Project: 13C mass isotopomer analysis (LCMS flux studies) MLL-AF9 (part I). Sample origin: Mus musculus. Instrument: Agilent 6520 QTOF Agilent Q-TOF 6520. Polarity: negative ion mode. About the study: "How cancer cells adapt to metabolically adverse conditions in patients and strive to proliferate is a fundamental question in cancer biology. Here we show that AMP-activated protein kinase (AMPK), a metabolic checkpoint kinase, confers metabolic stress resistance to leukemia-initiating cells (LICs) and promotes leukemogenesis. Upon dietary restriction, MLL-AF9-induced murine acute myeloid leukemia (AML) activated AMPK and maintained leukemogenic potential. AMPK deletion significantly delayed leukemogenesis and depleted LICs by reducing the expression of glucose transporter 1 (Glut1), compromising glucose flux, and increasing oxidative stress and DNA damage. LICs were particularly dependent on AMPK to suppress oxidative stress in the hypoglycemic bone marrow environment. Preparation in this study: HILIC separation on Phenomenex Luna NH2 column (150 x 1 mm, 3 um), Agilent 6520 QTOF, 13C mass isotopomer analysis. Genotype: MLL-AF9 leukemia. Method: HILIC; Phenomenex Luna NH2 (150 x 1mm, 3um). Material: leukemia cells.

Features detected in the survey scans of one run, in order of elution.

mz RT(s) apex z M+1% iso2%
274.051 497 2.2e3 - - -
874.581 497 1.4e3 - - -
226.966 497 1.3e3 - - -
669.604 497 1.3e3 - - -
864.579 498 1.8e3 - - -
136.936 498 1.2e3 - - -
849.646 499 3.0e3 - - -
822.610 499 2.2e3 - - -
455.317 499 1.6e3 - - -
582.147 499 1.3e3 - - -
271.976 499 1.3e3 - - -
288.984 500 1.9e3 - - -
984.577 500 1.6e3 - - -
223.012 500 1.4e3 - - -
286.933 501 1.7e3 - - -
838.508 501 1.6e3 - - -
634.516 502 3.6e3 1 43 -
115.021 502 3.5e3 - - -
217.118 502 2.3e3 - - -
767.554 502 1.5e3 - - -
969.587 502 1.3e3 - - -
817.583 502 1.2e3 - - -
760.505 503 4.5e3 - - -
465.146 503 3.1e3 - - -
271.099 503 2.4e3 - - -
74.025 503 2.1e3 - - -
278.113 503 1.8e3 - - -
985.582 505 2.2e3 1 47 -
958.571 505 2.0e3 - - -
130.992 505 1.3e3 - - -
873.572 506 3.1e3 - - -
215.071 506 3.1e3 - - -
192.997 506 1.9e3 - - -
733.565 507 1.4e3 - - -
148.990 508 2.8e3 - - -
849.611 508 2.8e3 - - -
581.136 508 2.8e3 - - -
878.603 508 1.5e3 - - -
89.024 509 1.6e3 - - -
308.086 509 1.6e3 - - -
786.524 509 1.5e3 - - -
874.572 509 1.4e3 - - -
821.635 510 2.4e3 - - -
503.168 510 1.8e3 - - -
816.569 510 1.3e3 - - -
244.130 510 1.2e3 - - -
188.045 511 2.2e3 - - -
387.070 511 1.4e3 - - -
288.068 511 1.2e3 - - -
323.094 511 1.2e3 - - -
808.541 512 1.8e3 - - -
837.528 512 1.5e3 - - -
444.238 512 1.4e3 - - -
389.120 512 1.2e3 - - -
796.530 513 1.6e3 - - -
679.459 513 1.2e3 - - -
598.498 514 3.1e3 - - -
523.101 514 1.4e3 - - -
765.549 515 3.8e3 - - -
599.238 515 1.6e3 - - -
217.010 516 1.7e3 - - -
444.236 516 1.4e3 - - -
285.100 518 2.5e3 - - -
515.279 518 1.5e3 - - -
181.047 518 1.4e3 - - -
249.974 518 1.3e3 - - -
580.077 519 1.6e3 - - -
523.109 519 1.4e3 - - -
443.234 520 2.4e3 - - -
605.292 520 1.4e3 - - -
689.498 520 1.4e3 - - -
782.556 521 2.3e3 - - -
729.557 521 1.7e3 - - -
818.561 521 1.5e3 - - -
822.609 522 2.4e3 - - -
171.137 522 1.7e3 - - -
276.053 522 1.4e3 - - -
235.180 522 1.4e3 - - -
805.569 523 5.0e3 - - -
369.240 523 3.5e3 1 27 -
849.626 523 3.3e3 1 51 -
726.530 523 1.9e3 - - -
677.548 523 1.7e3 - - -
768.537 523 1.6e3 - - -
218.994 523 1.3e3 - - -
171.042 524 1.8e3 - - -
289.057 525 1.9e3 - - -
773.153 525 1.3e3 - - -
515.151 526 2.6e3 - - -
261.056 526 2.3e3 - - -
829.285 526 1.5e3 - - -
819.564 526 1.2e3 - - -
445.223 527 1.8e3 - - -
517.149 527 1.7e3 - - -
523.111 527 1.6e3 - - -
636.211 528 5.0e3 - - -
445.130 528 2.6e3 - - -
171.039 528 2.3e3 - - -
650.466 528 1.4e3 - - -
755.547 528 1.4e3 - - -
313.108 528 1.2e3 - - -
339.036 528 1.2e3 - - -
688.493 529 2.9e3 - - -
285.098 529 2.2e3 - - -
511.325 529 1.2e3 - - -
218.990 530 1.8e3 - - -
109.040 531 4.6e3 - - -
445.229 531 1.6e3 - - -
697.173 531 1.6e3 - - -
914.591 531 1.3e3 - - -
510.318 532 3.4e3 - - -
205.017 532 3.3e3 - - -
437.266 532 2.5e3 - - -
172.094 532 1.4e3 - - -
365.052 532 1.4e3 - - -
654.558 532 1.3e3 - - -
189.039 532 1.2e3 - - -
339.034 533 1.7e3 - - -
629.278 533 1.6e3 1 40 -
399.051 534 3.2e3 - - -
401.049 535 1.9e3 1 28 -
218.993 536 1.6e3 - - -
544.270 536 1.2e3 - - -
465.141 537 3.3e3 - - -
326.035 537 2.8e3 - - -
248.042 537 1.8e3 - - -
850.632 537 1.6e3 1 43 -
160.060 537 1.5e3 - - -
190.069 537 1.2e3 - - -
713.186 538 1.8e3 1 56 -
316.062 538 1.4e3 - - -
638.209 539 2.5e3 - - -
830.595 539 1.6e3 - - -
504.097 539 1.2e3 - - -
365.134 540 2.7e3 1 27 -
745.549 540 2.0e3 - - -
235.180 540 1.6e3 - - -
328.031 540 1.3e3 - - -
689.497 540 1.3e3 - - -
522.281 541 2.7e3 1 36 -
728.555 542 3.4e3 - - -
217.008 542 2.1e3 - - -
254.961 542 1.4e3 - - -
321.075 542 1.3e3 - - -
364.150 542 1.2e3 - - -
660.540 543 3.0e3 - - -
443.235 543 2.2e3 - - -
821.619 543 2.1e3 - - -
696.177 543 1.5e3 - - -
193.052 543 1.2e3 - - -
304.062 544 1.5e3 - - -
848.646 545 4.0e3 - - -
711.320 546 2.4e3 1 43 -
199.067 546 1.2e3 - - -
178.048 546 1.2e3 - - -
203.102 547 2.6e3 - - -
520.265 547 2.4e3 1 45 -
822.607 547 2.3e3 - - -
634.493 547 1.2e3 - - -
913.580 548 2.9e3 - - -
699.495 548 2.1e3 - - -
676.481 548 2.0e3 - - -
172.097 548 1.3e3 - - -
388.131 549 2.2e3 - - -
516.155 549 1.2e3 - - -
621.440 550 1.6e3 - - -
276.050 550 1.4e3 - - -
322.076 551 2.9e3 - - -
646.453 551 1.8e3 - - -
130.046 551 1.5e3 - - -
677.519 551 1.4e3 - - -
482.284 551 1.3e3 - - -
633.489 552 2.9e3 - - -
311.167 552 1.6e3 - - -
872.683 552 1.5e3 1 57 -
700.505 552 1.2e3 - - -
465.149 553 2.9e3 - - -
206.048 553 1.9e3 - - -
526.309 553 1.5e3 - - -
400.053 553 1.5e3 - - -
364.150 553 1.4e3 - - -
768.541 553 1.3e3 1 63 -
496.266 554 4.4e3 1 39 -
645.449 554 4.1e3 - - -
702.518 554 1.8e3 1 68 -
271.098 555 2.4e3 - - -
711.318 555 1.8e3 - - -
314.905 555 1.4e3 - - -
849.640 556 3.6e3 - - -
259.920 556 1.5e3 - - -
271.153 556 1.4e3 - - -
654.562 556 1.2e3 - - -
443.236 557 2.3e3 - - -
863.584 557 1.9e3 - - -
671.467 557 1.3e3 - - -
152.994 557 1.2e3 - - -
331.103 558 2.3e3 - - -
821.610 558 1.9e3 - - -
332.915 558 1.7e3 - - -
580.082 558 1.6e3 - - -
